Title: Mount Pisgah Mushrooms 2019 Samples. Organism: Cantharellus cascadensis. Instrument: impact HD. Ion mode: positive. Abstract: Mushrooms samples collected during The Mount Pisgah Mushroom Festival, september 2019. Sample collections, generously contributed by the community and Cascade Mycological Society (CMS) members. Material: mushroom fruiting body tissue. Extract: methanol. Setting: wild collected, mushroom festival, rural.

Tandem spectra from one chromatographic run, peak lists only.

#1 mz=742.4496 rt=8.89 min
(461.1995,1000)
(742.4495,914)
(462.2019,201)
(124.9144,130)
(142.9257,117)
(739.6207,108)
(639.4985,59)
(738.6190,52)
(463.2092,51)

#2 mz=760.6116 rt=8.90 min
(760.6093,1000)
(671.5250,668)
(758.5969,607)
(498.3745,548)
(672.5303,316)
(757.4213,190)
(758.4294,174)
(499.3840,155)
(184.0542,144)
(236.1331,120)
(480.3629,105)
(673.5300,101)
(601.5114,93)
(685.5592,92)
(600.5209,81)
(101.0466,77)
(415.2728,70)
(481.3764,66)
(757.5678,53)
(684.5455,51)
(599.5004,48)
(501.3888,47)

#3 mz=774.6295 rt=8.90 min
(774.6272,1000)
(706.6359,165)
(184.0548,108)
(707.6323,63)
(369.1742,36)
(771.6193,33)
(708.6357,25)

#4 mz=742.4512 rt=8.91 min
(461.1994,1000)
(742.4504,847)
(462.2038,234)
(124.9141,199)
(142.9266,168)
(739.6219,76)
(738.6130,52)
(463.2125,44)

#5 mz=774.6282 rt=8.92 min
(774.6270,1000)
(706.6365,236)
(707.6412,150)
(184.0551,53)
(708.6442,34)
(771.6333,26)
(771.5785,24)
(236.1382,22)
(249.0934,22)

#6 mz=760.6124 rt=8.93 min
(760.6075,1000)
(671.5209,942)
(758.5912,610)
(498.3767,472)
(672.5317,333)
(184.0552,244)
(499.3776,232)
(101.0446,196)
(236.1345,158)
(758.4219,148)
(757.4144,125)
(684.5540,113)
(757.5763,102)
(477.1782,98)
(480.3668,96)
(601.5153,82)
(673.5181,72)
(415.2728,62)
(706.6364,51)
(758.5293,49)
(500.3846,48)
(393.2889,47)

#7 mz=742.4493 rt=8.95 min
(742.4498,1000)
(461.1991,972)
(462.2056,263)
(142.9258,167)
(124.9143,156)
(739.6163,87)
(463.2002,46)
(599.5026,45)

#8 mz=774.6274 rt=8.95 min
(774.6286,1000)
(706.6294,331)
(707.6368,147)
(184.0523,88)
(739.4284,48)
(708.6429,36)
(716.5664,27)
(772.6734,26)
(715.5519,25)
(771.6379,22)
(111.0667,21)

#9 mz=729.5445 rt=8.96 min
(729.5467,1000)
(685.4354,400)
(686.4440,206)
(449.2985,157)
(412.2906,146)
(727.5286,103)
(687.4443,87)
(686.5546,51)
(413.3045,43)
(726.5956,41)
(685.5593,40)
(727.4845,39)
(405.3065,38)
(339.2209,38)
(726.5037,37)
(433.3027,36)
(447.2775,33)
(411.2797,33)
(450.3050,31)
(132.0301,29)
(643.5065,28)
(712.5417,27)

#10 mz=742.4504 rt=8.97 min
(461.1991,1000)
(742.4507,942)
(462.2023,171)
(142.9262,138)
(124.9143,127)
(739.6301,81)

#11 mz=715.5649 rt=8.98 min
(621.4848,1000)
(599.5016,753)
(715.5656,408)
(435.3199,276)
(622.4865,238)
(600.5062,206)
(120.9433,181)
(436.3239,78)
(263.2235,74)
(457.2304,54)
(713.5430,52)
(439.2146,43)

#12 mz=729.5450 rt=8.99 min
(729.5441,1000)
(685.4363,240)
(412.2878,132)
(686.4380,127)
(449.2958,117)
(685.5626,59)
(413.2971,55)
(687.4437,44)
(411.2796,37)
(727.5707,32)
(435.3156,28)
(727.6254,27)
(727.5208,27)
(405.3047,26)
(357.2323,20)
(686.5601,20)
(726.5798,20)
(433.3027,20)
(339.2206,18)
(393.3090,18)
(450.3082,18)
(406.3089,17)
